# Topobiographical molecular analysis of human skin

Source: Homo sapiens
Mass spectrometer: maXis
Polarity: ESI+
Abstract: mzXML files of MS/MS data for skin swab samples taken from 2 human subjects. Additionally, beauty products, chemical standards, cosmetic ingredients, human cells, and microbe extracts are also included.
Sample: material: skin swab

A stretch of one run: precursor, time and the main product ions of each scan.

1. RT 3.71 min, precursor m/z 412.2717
95.088 116
113.994 84
121.105 88
147.082 88
155.100 88
165.126 84
171.096 88
200.044 88
212.123 84
217.124 96
222.160 88
232.127 80
257.142 104
262.182 88
263.126 92
263.184 84
267.177 84
289.190 84
297.191 80
327.154 108
333.111 88
336.270 84
338.233 92
340.204 116
359.716 104
373.128 88
391.242 80
410.250 999

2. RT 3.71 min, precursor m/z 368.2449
230.135 38
242.134 35
260.148 31
260.209 35
276.158 77
277.215 39
293.210 34
302.127 37
348.210 72
352.243 50
365.131 61
365.207 45
366.137 104
366.224 999
368.241 994

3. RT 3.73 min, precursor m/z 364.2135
149.132 212
151.151 182
155.104 323
163.075 458
164.077 223
205.092 182
205.200 264
212.126 176
215.185 264
217.195 212
223.197 223
230.136 552
233.189 658
234.194 206
244.158 300
251.199 999
252.203 317
254.177 388
255.177 223
257.155 170
282.139 194
308.225 311
309.228 311
326.231 864
327.240 206
346.200 358
348.211 799
362.180 200

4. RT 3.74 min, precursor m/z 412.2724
104.076 42
105.040 38
118.083 40
123.010 40
141.094 43
147.113 40
154.094 40
167.107 40
181.128 38
186.145 43
208.090 40
223.136 52
226.075 43
240.080 40
244.114 38
253.204 45
253.846 38
263.133 51
270.166 43
289.221 40
296.164 43
315.668 40
326.244 43
340.182 47
366.190 52
367.713 42
410.250 583
412.267 999

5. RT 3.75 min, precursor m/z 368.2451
366.137 38
366.225 999
368.240 503

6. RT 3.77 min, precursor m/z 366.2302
125.134 9
135.010 8
140.056 8
148.058 8
149.059 8
151.149 8
153.165 8
161.130 11
163.107 8
172.091 8
181.056 8
198.901 8
235.203 11
243.093 11
257.774 8
275.199 8
282.144 9
291.191 10
310.236 28
326.201 8
328.237 10
328.251 10
347.184 8
348.210 27
350.224 13
363.220 8
364.211 24
366.225 999

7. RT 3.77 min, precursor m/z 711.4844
346.255 34
366.225 999
367.228 228
368.240 422
369.240 89

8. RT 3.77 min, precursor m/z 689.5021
95.086 69
107.088 31
109.101 36
121.100 34
135.118 33
139.113 41
147.116 52
165.122 31
217.195 68
235.204 102
240.159 173
241.163 36
251.196 38
308.220 79
310.236 265
311.237 42
326.230 389
327.237 101
328.247 676
329.252 123
344.240 380
345.247 84
346.258 999
347.262 192
348.264 36
428.237 33

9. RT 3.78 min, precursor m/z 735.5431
95.085 109
107.085 87
109.098 61
123.120 102
133.102 77
135.115 58
240.159 177
261.221 82
279.230 73
281.233 61
308.223 64
310.236 114
326.231 158
327.235 99
328.246 336
329.252 67
336.252 141
344.241 99
346.257 421
347.263 126
352.256 61
354.262 443
355.270 192
372.274 400
373.281 159
390.284 999
391.286 245
392.290 86

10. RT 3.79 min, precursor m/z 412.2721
93.070 18
97.971 16
107.090 14
112.010 16
137.091 17
137.133 17
193.174 16
217.077 15
229.159 16
246.147 14
279.231 14
280.209 15
282.193 14
298.245 16
299.200 21
308.220 16
323.152 19
336.247 14
337.221 14
339.178 14
351.963 16
362.690 16
368.194 17
377.238 16
396.161 15
398.198 16
410.250 111
412.266 999

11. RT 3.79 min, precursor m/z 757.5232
337.235 34
366.226 339
367.229 55
368.238 124
410.248 41
411.257 37
412.266 999
413.270 325
414.268 71
428.226 45

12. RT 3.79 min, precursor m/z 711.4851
346.259 33
364.207 36
366.224 999
367.228 186
368.239 276
369.242 73

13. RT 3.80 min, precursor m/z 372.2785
107.092 72
117.072 87
139.113 65
145.073 87
149.135 113
163.151 68
177.159 92
195.139 75
200.129 109
214.143 87
223.169 65
243.209 104
246.131 118
254.175 75
259.202 104
261.220 328
277.218 94
279.232 999
291.230 87
297.243 87
298.195 72
308.259 80
316.666 70
336.251 256
337.257 113
354.265 504
355.264 150
370.272 84

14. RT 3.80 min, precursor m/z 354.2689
93.069 81
95.085 92
107.086 79
109.100 75
117.064 60
123.113 75
135.114 61
139.114 60
147.118 71
151.112 131
151.147 119
193.163 86
196.141 52
223.168 69
228.133 77
230.141 52
243.207 190
261.222 359
262.227 98
279.230 999
280.233 223
297.242 60
308.255 150
309.261 54
336.250 304
352.203 125
352.214 54
352.228 127

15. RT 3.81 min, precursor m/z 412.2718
95.086 11
105.064 11
130.048 13
156.043 12
157.088 13
160.990 11
215.116 11
215.174 12
217.082 168
218.085 65
225.050 13
251.203 13
279.233 16
282.195 12
297.233 11
298.157 14
300.158 11
307.682 11
316.117 12
337.257 18
339.176 11
354.269 25
357.201 12
361.207 11
410.167 17
410.204 19
410.248 61
412.266 999

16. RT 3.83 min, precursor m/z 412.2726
217.084 799
218.087 135
219.088 51
337.232 24
410.249 103
412.267 999

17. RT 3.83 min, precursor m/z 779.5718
95.085 127
109.100 92
153.127 52
173.131 67
177.170 52
206.162 52
237.143 54
261.221 81
267.154 56
279.229 79
320.687 56
336.256 77
354.260 407
355.266 81
372.277 134
373.283 77
390.285 999
391.284 154
392.273 83
433.231 60
434.206 94
434.247 71
435.201 92
435.248 77
436.266 58
443.288 77
628.418 60
777.434 94

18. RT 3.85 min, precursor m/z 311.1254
105.033 536
109.101 146
119.087 177
123.116 146
147.120 146
160.989 548
179.005 274
192.112 146
195.103 237
195.135 201
197.008 213
214.071 469
214.146 146
215.069 152
215.142 219
223.080 999
224.081 286
229.165 213
232.090 225
235.210 639
237.180 164
238.106 164
251.058 201
251.211 152
257.123 183
283.074 237
288.106 158
309.167 244

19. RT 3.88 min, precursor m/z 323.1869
93.071 46
109.103 51
111.079 51
119.085 77
121.101 42
131.084 102
133.103 66
135.077 44
135.115 69
137.130 77
145.104 42
149.128 47
153.086 46
181.125 69
205.197 69
209.148 95
215.174 100
223.205 44
233.190 157
247.218 46
251.200 715
252.154 49
269.205 53
280.222 159
296.229 49
308.227 139
321.255 78
323.182 999

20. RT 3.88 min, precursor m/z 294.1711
76.976 65
135.119 65
139.049 61
145.109 65
153.091 78
193.126 78
219.133 61
221.180 81
234.131 87
254.192 71
264.237 74
265.072 61
265.130 100
274.085 78
275.179 61
278.172 61
279.229 71
294.168 999

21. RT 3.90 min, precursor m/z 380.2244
95.085 131
107.086 77
121.106 77
123.117 111
125.096 133
133.102 173
135.119 102
159.118 94
195.147 82
200.124 145
214.140 105
215.181 298
232.084 77
233.190 519
234.194 97
238.152 116
251.199 454
252.203 88
269.212 108
287.178 116
308.220 999
309.224 318
326.232 610
344.199 284
346.199 108
362.213 363
363.663 85
378.230 88

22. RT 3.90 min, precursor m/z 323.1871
91.054 71
105.066 74
121.100 131
123.081 71
123.122 74
125.095 65
132.103 74
135.128 86
137.092 86
147.115 193
149.131 68
151.110 68
153.126 140
167.135 74
187.087 68
198.141 65
202.103 92
205.192 65
215.178 214
222.033 68
233.190 104
249.188 113
251.201 999
280.221 143
281.168 68
285.086 80
302.680 68
305.232 80

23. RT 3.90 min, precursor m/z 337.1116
117.082 368
125.129 386
135.114 456
137.130 403
147.118 578
149.131 333
152.148 333
169.125 438
176.071 386
177.096 333
179.001 333
183.130 333
187.150 386
189.111 386
212.125 333
223.136 386
233.225 350
235.121 368
243.212 333
247.198 333
261.222 999
262.214 350
264.166 368
267.186 544
295.073 350
322.234 350
324.218 438
335.177 789

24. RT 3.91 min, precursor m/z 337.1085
109.097 42
112.085 48
113.987 50
121.103 52
141.087 44
142.047 42
149.139 69
171.138 50
175.110 50
189.127 39
209.162 44
210.115 44
217.153 48
223.080 39
234.182 56
244.111 42
247.201 75
251.205 44
255.166 42
261.221 56
263.165 39
265.215 83
295.029 46
322.313 56
335.116 42
335.185 60
335.234 42
337.104 999

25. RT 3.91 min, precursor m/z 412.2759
103.054 165
107.083 204
118.089 157
125.091 157
135.112 149
191.005 181
201.074 157
212.067 165
217.087 330
223.170 189
238.192 157
243.087 173
252.192 157
260.174 220
280.183 543
281.189 157
295.213 157
320.146 165
329.113 165
330.221 173
354.270 157
355.112 181
358.261 204
362.201 204
370.196 173
392.235 157
402.212 173
410.249 999

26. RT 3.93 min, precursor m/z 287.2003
95.086 115
101.097 179
119.106 722
137.137 78
139.072 69
143.117 999
159.138 72
161.130 69
165.072 90
174.001 69
175.148 66
176.146 75
177.163 243
195.173 121
211.168 75
232.184 69
238.146 95
243.205 292
244.210 92
244.232 69
249.217 81
251.196 98
267.193 107
268.140 72
268.190 98
269.177 107
270.205 211
285.267 199

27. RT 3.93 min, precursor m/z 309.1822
105.034 44
123.049 40
125.060 38
137.093 50
145.099 38
147.036 50
149.133 44
151.110 44
159.120 42
172.100 48
173.136 40
177.123 52
183.105 40
205.192 42
215.180 71
217.193 67
226.140 44
233.155 40
233.193 73
236.206 46
237.189 42
246.145 48
253.211 71
265.133 48
273.166 48
291.196 69
307.198 50
309.179 999

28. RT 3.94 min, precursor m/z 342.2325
105.035 394
105.070 147
106.036 140
114.885 104
145.101 154
163.073 999
164.078 193
171.098 154
182.112 140
189.110 175
193.159 183
200.133 122
203.180 244
205.199 132
228.119 161
233.192 161
249.186 569
251.202 265
265.175 111
267.195 330
268.188 140
306.207 186
308.220 265
324.219 193
325.227 136
326.228 190
327.238 132
340.215 118

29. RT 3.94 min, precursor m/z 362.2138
97.064 134
105.033 461
105.069 250
116.071 84
122.087 95
159.100 81
163.075 999
164.078 120
185.051 81
186.113 95
198.066 95
213.163 95
234.195 84
249.219 204
251.194 134
258.106 84
268.202 91
300.219 84
308.225 88
324.248 197
325.214 88
325.265 84
326.235 243
327.239 127
342.223 183
345.176 91
346.163 116
360.163 127

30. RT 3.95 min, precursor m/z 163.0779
105.033 999
106.036 146
109.018 33
128.042 45
144.042 34
149.071 33
163.076 647
